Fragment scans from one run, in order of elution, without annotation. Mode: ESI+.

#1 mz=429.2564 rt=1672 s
91.043 6
93.066 4
103.051 7
104.058 4
105.073 8
107.081 3
116.047 3
121.062 20
155.055 3
158.960 4
268.157 4
271.149 6
274.008 3
285.170 25
286.181 4
292.232 6
293.193 4
301.153 4
317.128 3
323.263 3
324.312 3
329.174 3
335.262 3
363.265 3
377.324 3
388.174 3
389.284 3
391.208 3
396.386 4
397.263 3
411.001 4
411.325 7
412.313 3
427.217 6
427.317 12
429.258 100

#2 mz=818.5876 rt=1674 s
100.048 13
171.169 16
255.233 34
256.223 23
262.217 13
280.199 20
288.183 18
295.230 14
297.230 14
302.128 17
311.306 17
327.045 14
328.153 22
336.248 14
356.151 16
363.268 15
385.220 14
395.265 19
401.260 18
420.304 14
423.312 53
433.281 15
442.322 14
463.208 17
465.227 14
483.240 16
497.256 15
608.754 13
609.571 14
610.921 14
621.744 14
695.479 17
707.704 16
801.573 20
802.552 24
818.589 100

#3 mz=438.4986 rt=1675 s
91.050 1
109.075 1
111.113 1
115.075 1
123.939 1
130.067 1
132.051 1
133.081 4
135.087 1
195.128 1
262.218 1
271.138 1
282.234 1
292.086 1
299.253 1
315.280 2
319.144 1
324.069 2
335.319 1
353.136 2
359.247 1
361.278 1
363.322 2
365.265 1
365.351 1
368.285 1
375.310 1
377.302 1
387.342 1
391.139 1
391.264 1
405.332 2
421.352 17
422.363 5
436.802 1
438.500 100

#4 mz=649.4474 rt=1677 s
95.043 1
101.054 2
117.088 2
121.095 2
130.043 1
139.087 1
166.820 2
255.215 2
269.144 2
270.029 1
277.208 1
285.303 1
296.321 1
301.133 2
307.135 11
308.136 4
323.242 2
328.076 2
338.100 1
344.222 2
423.305 2
425.292 2
458.364 1
471.196 2
477.315 2
484.288 1
484.395 3
510.291 1
525.357 2
537.574 2
614.380 1
631.443 2
635.376 2
646.435 3
647.475 6
649.448 100

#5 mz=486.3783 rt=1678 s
91.055 11
106.079 8
117.074 8
121.071 12
267.156 26
288.234 8
291.231 11
299.252 16
301.250 14
305.243 100
306.249 16
311.197 14
312.195 9
315.178 48
321.173 11
325.068 8
326.300 14
329.194 10
330.207 10
335.257 40
345.286 18
351.253 12
395.270 9
415.304 8
431.303 12
433.359 9
434.305 8
442.329 8
450.330 8
466.466 21
468.375 10
469.362 19
470.358 11
483.323 8
483.525 11
484.308 12

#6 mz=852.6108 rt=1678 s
102.063 31
119.056 46
133.082 42
149.125 31
289.238 53
291.223 58
298.249 39
307.164 30
309.191 31
311.060 29
333.102 32
334.298 32
336.097 29
340.221 31
371.146 36
407.263 29
424.322 37
430.906 44
457.331 31
474.290 32
479.121 29
480.272 32
482.368 36
501.334 45
542.138 34
543.174 36
560.705 35
578.502 30
593.426 29
599.155 31
643.526 34
663.437 47
703.442 31
836.619 44
837.540 37
852.618 100

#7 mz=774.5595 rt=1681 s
109.096 4
118.056 4
147.120 5
169.054 4
255.233 45
256.233 14
258.044 4
270.032 4
273.259 4
287.264 4
299.321 4
360.332 4
377.316 6
385.280 5
388.297 4
423.319 17
427.355 4
439.309 5
465.439 5
469.262 4
478.396 4
492.379 4
498.386 4
501.329 5
532.308 5
564.321 7
566.439 6
605.546 38
606.552 11
657.374 4
711.485 5
757.525 28
758.532 15
759.464 6
760.547 4
774.566 100

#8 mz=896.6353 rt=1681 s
97.031 76
109.016 59
133.082 42
284.819 36
287.232 38
291.222 66
297.941 44
299.138 36
319.219 43
324.109 49
325.291 34
357.133 59
369.281 42
370.312 34
388.275 100
411.358 42
419.297 35
425.350 47
447.235 49
490.287 42
494.164 48
519.305 44
541.195 41
552.354 35
561.167 36
583.328 36
641.353 48
688.839 38
715.272 35
732.113 39
753.454 42
755.563 41
759.461 43
824.354 42
848.654 35
857.438 35

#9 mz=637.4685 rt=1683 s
108.086 18
117.088 68
283.273 47
291.203 50
293.192 22
299.196 22
311.326 37
313.216 17
316.106 18
337.133 17
357.197 20
359.162 17
368.240 22
369.240 24
369.367 19
392.281 25
397.261 23
403.748 17
427.353 25
439.294 19
451.263 18
466.134 18
499.313 18
503.254 18
523.291 29
523.471 39
523.675 19
565.202 17
582.462 18
610.394 18
619.203 22
620.417 18
620.602 21
634.459 32
635.257 20
635.441 100

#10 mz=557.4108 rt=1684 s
106.997 9
107.090 10
109.095 10
111.120 18
121.114 11
138.086 12
156.043 11
257.121 10
270.044 12
272.182 9
273.161 10
277.213 10
287.189 14
292.179 9
297.281 9
309.192 12
313.248 14
335.211 11
355.063 10
359.201 9
378.202 10
416.093 10
423.309 100
424.060 10
424.309 14
475.282 16
516.340 13
519.303 11
520.348 12
539.416 9
542.384 11
543.379 11
554.345 10
554.480 11
555.358 24
555.510 20

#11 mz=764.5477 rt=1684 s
133.059 3
139.073 3
261.222 5
265.164 4
266.179 3
274.172 5
333.282 4
336.790 4
349.767 7
401.798 4
409.332 4
423.302 6
457.139 4
487.283 5
507.280 4
519.316 5
540.452 4
541.286 4
573.339 5
575.545 3
577.508 11
579.505 5
613.437 8
614.433 7
625.397 4
631.420 7
690.498 6
747.554 11
748.532 7
749.317 4
750.544 3
755.009 5
755.489 6
761.599 7
762.545 13
764.551 100

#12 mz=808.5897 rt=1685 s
86.952 53
109.094 33
133.076 29
145.111 33
254.056 38
258.174 39
276.227 28
279.150 31
291.233 38
300.893 29
302.252 33
307.126 35
338.106 41
339.237 37
341.327 30
351.322 34
353.211 32
373.374 29
389.204 32
397.147 31
411.432 29
423.283 65
425.320 37
469.338 32
492.897 28
502.197 29
538.489 47
621.495 29
621.695 38
624.361 29
625.429 38
657.453 67
658.457 65
665.406 33
791.553 100
792.575 71

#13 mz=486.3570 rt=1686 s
91.050 7
103.059 3
105.068 8
107.080 4
118.072 3
119.081 7
121.063 16
133.083 4
261.252 3
271.155 5
284.166 3
285.175 6
291.235 22
292.229 4
293.188 3
299.255 4
303.265 3
305.247 40
306.244 3
311.188 15
315.179 100
316.182 12
329.191 11
335.258 9
343.204 3
345.281 4
393.293 4
411.308 5
441.309 18
451.344 3
469.346 20
470.330 5
483.478 3
484.269 4
484.359 3
486.350 16

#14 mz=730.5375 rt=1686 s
101.057 2
255.230 42
256.231 9
262.189 2
299.260 2
300.717 2
311.208 2
313.272 2
319.177 2
343.271 2
353.209 3
369.336 3
381.761 2
387.308 7
397.240 3
398.193 2
419.282 2
431.331 3
457.344 3
481.321 5
483.379 3
485.295 3
507.302 2
519.333 2
537.484 4
538.493 6
539.481 2
547.307 3
565.352 2
623.405 2
713.517 24
714.505 17
715.502 7
727.424 2
728.502 5
730.535 100

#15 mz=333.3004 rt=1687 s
92.057 50
95.079 100
97.063 56
105.076 41
107.971 39
117.064 44
122.912 20
123.113 50
132.041 42
133.094 62
136.072 35
261.202 21
273.005 7
276.120 11
315.207 29
317.234 31
318.272 27
331.191 64

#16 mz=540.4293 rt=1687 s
97.092 6
103.035 10
107.039 6
117.098 5
133.083 9
271.105 5
291.146 8
292.059 34
293.065 7
295.175 7
296.322 8
310.065 10
313.205 7
323.170 5
333.080 5
341.181 36
342.183 8
357.209 6
398.321 7
423.266 6
425.287 5
426.133 14
427.129 5
428.494 6
441.330 5
443.348 6
496.372 6
501.345 8
506.259 6
515.441 5
523.404 13
525.370 21
526.414 7
537.436 15
537.576 41
538.579 100

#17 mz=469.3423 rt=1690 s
91.050 23
95.082 16
105.062 30
109.054 16
117.052 14
129.060 20
168.158 12
258.252 24
283.188 34
285.168 16
288.908 12
289.191 16
290.208 17
291.220 14
299.267 87
300.259 34
301.135 21
305.265 22
309.201 18
335.259 15
347.260 15
361.235 16
371.305 13
373.111 16
385.197 14
396.260 13
404.328 12
412.468 12
414.298 15
426.929 14
429.303 25
437.329 14
451.300 22
453.340 23
466.339 14
467.297 100

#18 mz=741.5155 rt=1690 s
109.109 14
133.084 13
267.121 15
270.035 15
272.154 13
285.270 17
295.702 14
297.227 12
306.246 15
309.254 14
313.265 19
327.761 17
329.307 30
330.740 12
338.090 12
341.225 13
343.093 17
349.765 27
353.306 15
357.144 26
364.749 14
365.335 16
371.237 12
397.272 18
467.280 13
489.267 23
526.372 13
528.431 13
549.487 19
551.501 100
552.509 32
605.283 16
724.514 17
727.554 15
738.534 22
739.488 45

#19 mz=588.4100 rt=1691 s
87.040 34
100.070 35
118.079 34
121.065 44
139.102 33
279.151 45
291.222 86
293.165 32
307.171 40
326.221 35
328.270 33
330.145 55
345.136 31
349.243 33
351.237 38
356.231 31
369.262 33
371.221 31
399.281 32
428.306 30
432.257 35
445.236 40
446.267 31
447.242 60
476.288 35
478.285 34
486.335 78
500.301 30
525.311 44
529.386 36
571.372 32
572.339 30
573.380 100
583.431 31
586.279 70
586.431 58

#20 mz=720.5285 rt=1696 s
117.086 11
135.077 12
147.079 20
270.029 12
273.220 14
277.207 13
291.228 21
292.712 18
293.186 11
309.198 11
317.248 12
327.754 15
329.302 17
333.229 20
336.259 14
337.216 12
353.245 20
354.248 19
367.229 12
370.232 16
381.300 15
420.202 18
511.365 24
535.469 12
547.305 15
569.403 100
570.392 44
587.398 17
614.318 12
628.433 19
645.442 21
646.481 12
703.491 89
704.503 30
711.470 13
718.556 32

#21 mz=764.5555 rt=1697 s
91.050 2
95.087 2
119.085 2
121.060 4
133.094 3
135.075 2
279.170 2
289.232 2
291.229 7
299.178 2
305.233 2
309.177 3
323.187 2
333.252 2
335.259 2
377.256 2
423.298 2
424.298 2
425.214 2
429.227 2
487.293 2
488.266 2
555.395 3
573.404 3
577.511 3
613.424 13
614.423 8
615.424 2
671.464 2
672.479 3
747.520 15
748.530 6
749.519 3
761.570 3
762.563 4
764.547 100

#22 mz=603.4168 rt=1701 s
98.096 3
105.067 1
301.135 1
306.250 1
392.299 7
393.293 3
394.308 10
395.309 4
404.297 1
414.243 1
489.281 1
539.362 6
540.371 3
569.369 10
570.373 8
571.387 100
571.694 1
572.008 1
572.393 44
573.399 8
574.405 2
579.416 2
579.862 2
601.383 4
603.414 22

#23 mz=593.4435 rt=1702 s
96.080 20
105.066 35
112.081 20
117.093 26
118.089 21
263.205 22
281.128 24
283.264 28
291.217 41
296.216 22
306.100 18
306.213 24
311.262 24
322.278 22
337.256 44
349.258 24
351.284 20
357.195 19
367.266 32
387.413 21
407.298 43
408.311 38
415.327 28
437.209 20
449.271 24
451.313 20
457.213 22
465.338 38
479.335 22
509.145 19
523.377 24
540.385 23
573.391 26
579.426 39
590.423 26
591.392 100

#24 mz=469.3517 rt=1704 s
91.049 26
97.063 16
99.076 20
100.070 17
101.059 19
105.068 34
107.048 21
121.097 20
277.208 28
291.228 37
294.271 19
299.262 92
313.266 18
323.694 19
329.186 25
331.197 22
349.246 32
355.325 25
363.270 20
369.255 17
371.283 16
379.294 19
384.208 16
397.310 23
398.209 20
415.317 24
422.378 17
423.232 19
433.345 20
434.339 30
435.265 18
436.342 35
437.304 48
451.331 24
467.313 100
467.529 49

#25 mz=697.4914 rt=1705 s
102.065 28
107.072 23
109.095 45
131.058 22
133.085 46
241.245 20
265.160 34
282.187 41
285.274 70
292.707 23
299.728 28
309.189 28
309.277 46
323.268 19
327.768 19
328.131 20
328.254 20
329.301 79
337.224 31
350.285 19
353.207 34
371.298 24
397.234 40
419.231 28
423.321 19
424.309 19
426.183 21
437.328 26
438.273 19
527.202 20
529.315 25
541.365 22
694.448 34
694.590 31
695.454 30
697.486 100

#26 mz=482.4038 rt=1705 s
90.053 2
101.059 3
105.067 2
108.059 2
127.141 4
133.080 9
283.175 100
284.176 18
285.186 3
291.227 5
301.128 3
305.240 3
309.184 3
315.141 3
315.279 4
316.282 4
322.171 2
335.260 4
343.208 2
346.181 3
359.252 5
377.325 3
387.289 4
391.335 4
423.295 4
424.378 2
427.345 2
441.293 3
447.315 5
449.362 3
463.079 2
464.375 2
465.375 42
466.375 8
469.348 4
480.338 6

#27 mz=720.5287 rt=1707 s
105.067 4
119.081 2
121.063 3
131.068 2
133.096 2
261.217 1
279.172 2
289.222 1
291.231 7
292.230 3
297.172 1
299.189 2
323.207 1
335.268 4
336.252 1
337.219 1
367.206 1
443.262 6
463.339 1
481.355 1
511.356 2
529.386 1
530.379 1
569.399 19
570.411 7
571.408 1
587.411 1
627.453 3
628.436 2
703.493 18
704.503 6
705.498 2
716.647 1
717.484 2
718.491 4
720.523 100

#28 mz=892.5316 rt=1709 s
111.042 64
299.254 25
300.316 28
313.273 43
319.214 28
365.267 22
371.138 31
374.184 25
378.316 21
381.207 27
387.271 100
388.166 23
394.272 28
395.210 37
402.157 23
433.253 30
438.391 27
439.302 39
472.971 32
495.215 38
495.348 43
507.249 21
512.351 23
526.234 24
549.367 21
559.280 25
560.264 28
687.450 22
722.320 22
759.174 23
782.161 21
786.581 21
845.712 22
859.474 31
861.593 23
867.765 21

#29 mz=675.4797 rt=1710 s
117.087 28
121.058 16
131.071 14
133.083 38
270.029 16
270.697 16
283.164 23
285.304 14
291.234 53
294.180 18
295.690 18
296.189 15
313.202 19
327.762 21
329.300 32
331.259 24
335.249 17
353.214 20
381.229 28
399.231 67
443.265 15
525.377 100
526.383 25
537.475 21
543.385 38
549.425 20
568.856 19
583.420 19
584.410 14
601.429 25
659.476 68
660.472 55
666.959 25
672.483 16
673.473 27
675.475 72

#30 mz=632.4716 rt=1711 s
105.069 16
106.035 12
107.091 12
109.101 12
117.087 14
119.082 20
130.152 17
269.183 21
287.215 17
291.231 16
293.172 14
297.177 19
305.251 20
317.246 14
319.232 13
322.731 12
335.253 54
336.257 26
337.203 33
349.280 16
355.208 76
356.213 14
399.257 12
481.354 95
491.283 13
493.350 12
496.198 13
499.355 12
539.416 21
540.405 17
557.410 30
615.450 100
616.451 51
617.447 36
629.460 22
630.459 22

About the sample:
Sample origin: Bacteria (unidentified marine isolate)
Instrument: micrOTOF-Q II
Preparation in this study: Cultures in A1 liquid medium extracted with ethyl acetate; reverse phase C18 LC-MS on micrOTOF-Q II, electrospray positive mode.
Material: bacterial culture extract
Medium: A1 liquid medium
Insecticidal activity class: C
Method: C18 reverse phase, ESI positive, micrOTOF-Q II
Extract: ethyl acetate
Study: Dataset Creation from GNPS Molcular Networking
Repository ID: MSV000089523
